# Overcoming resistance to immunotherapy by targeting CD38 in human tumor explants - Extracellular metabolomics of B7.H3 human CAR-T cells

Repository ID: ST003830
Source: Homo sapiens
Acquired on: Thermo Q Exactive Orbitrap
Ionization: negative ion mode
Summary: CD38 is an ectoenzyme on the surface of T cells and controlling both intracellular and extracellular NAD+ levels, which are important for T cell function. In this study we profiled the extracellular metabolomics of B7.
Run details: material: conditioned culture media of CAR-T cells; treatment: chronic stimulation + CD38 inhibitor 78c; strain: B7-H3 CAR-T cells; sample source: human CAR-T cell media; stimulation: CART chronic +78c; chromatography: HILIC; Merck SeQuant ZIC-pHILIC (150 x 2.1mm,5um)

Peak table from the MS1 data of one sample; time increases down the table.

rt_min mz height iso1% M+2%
0.23 132.057 6.3e5 - -
0.57 132.057 7.3e5 - -
0.57 171.067 4.9e5 - -
0.57 232.924 4.2e5 - -
0.69 166.054 1.6e6 - -
0.79 166.054 1.6e6 - -
0.89 166.054 1.6e6 - -
1.12 166.054 1.6e6 - -
1.26 100.985 1.2e6 - -
1.28 132.057 2.3e6 - -
1.28 166.054 2.1e6 - -
1.28 145.052 1.9e6 8 4
1.28 121.052 1.5e6 - -
1.28 171.067 1.4e6 - -
1.28 131.036 1.3e6 - -
1.28 163.062 1.1e6 - -
1.28 148.051 1.1e6 - -
1.28 118.041 1.0e6 - -
1.28 157.052 9.8e5 - -
1.28 159.067 8.5e5 - -
1.28 122.036 8.4e5 - -
1.28 133.052 8.3e5 - -
1.28 130.041 8.0e5 - -
1.28 232.924 7.5e5 - -
1.28 175.062 7.2e5 - -
1.28 136.051 6.7e5 - -
1.28 120.056 6.7e5 - -
1.28 147.067 6.2e5 - -
1.28 134.036 6.1e5 - -
1.28 186.078 5.7e5 - -
1.28 189.078 5.4e5 - -
1.28 198.078 5.1e5 - -
1.28 162.067 4.7e5 - -
1.28 150.067 4.6e5 - -
1.28 177.078 4.6e5 - -
1.28 187.062 4.3e5 - -
1.28 172.063 4.2e5 - -
1.28 202.073 4.2e5 - -
1.28 200.094 4.1e5 - -
1.28 173.083 4.0e5 - -
1.28 216.089 4.0e5 - -
1.28 214.073 3.6e5 - -
1.28 160.051 3.6e5 - -
1.28 210.078 3.6e5 - -
1.28 144.057 3.5e5 - -
1.28 146.072 3.4e5 - -
1.28 185.083 3.4e5 - -
1.28 201.078 3.4e5 - -
1.28 119.025 3.3e5 - -
1.28 173.047 3.3e5 - -
1.28 123.056 3.3e5 - -
1.28 121.041 3.1e5 - -
1.28 225.089 3.1e5 - -
1.28 149.047 3.0e5 - -
1.28 183.067 2.9e5 - -
1.28 228.089 2.9e5 - -
1.28 184.063 2.9e5 - -
1.28 105.046 2.9e5 - -
1.28 135.067 2.8e5 - -
1.56 287.142 1.7e6 - -
1.58 915.602 4.1e5 - -
1.60 489.277 7.3e5 37 -
1.60 365.342 3.3e5 - -
1.62 697.293 1.1e6 52 -
1.62 655.422 1.1e6 43 -
1.62 132.056 9.4e5 - -
1.62 121.052 7.3e5 - -
1.62 485.282 6.5e5 - -
1.62 820.573 6.3e5 - -
1.62 395.244 5.2e5 - -
1.62 479.285 5.2e5 - -
1.62 894.590 4.4e5 - -
1.62 870.588 4.1e5 - -
1.62 118.041 3.9e5 - -
1.62 239.148 3.7e5 - -
1.64 274.124 3.0e6 28 -
1.64 311.295 2.1e6 - -
1.64 280.135 2.0e6 22 -
1.64 272.620 7.9e5 - -
1.64 287.644 6.7e5 - -
1.64 569.244 6.6e5 46 -
1.64 868.574 5.8e5 - -
1.64 431.337 5.7e5 - -
1.64 258.121 3.2e5 - -
1.66 393.277 1.9e6 22 34
1.66 451.273 1.6e6 24 -
1.66 467.304 1.2e6 40 -
1.66 671.144 6.9e5 - -
1.66 258.103 6.2e5 - -
1.66 260.108 5.1e5 - -
1.66 363.221 5.0e5 - -
1.66 763.563 4.9e5 - -
1.66 417.267 4.0e5 - -
1.66 81.046 3.0e5 - -
1.68 695.566 1.8e6 42 -
1.68 266.118 1.2e6 26 -
1.68 357.301 9.2e5 - -
1.68 297.168 7.0e5 - -
1.68 723.597 7.0e5 - -
1.68 70.817 5.7e5 - -
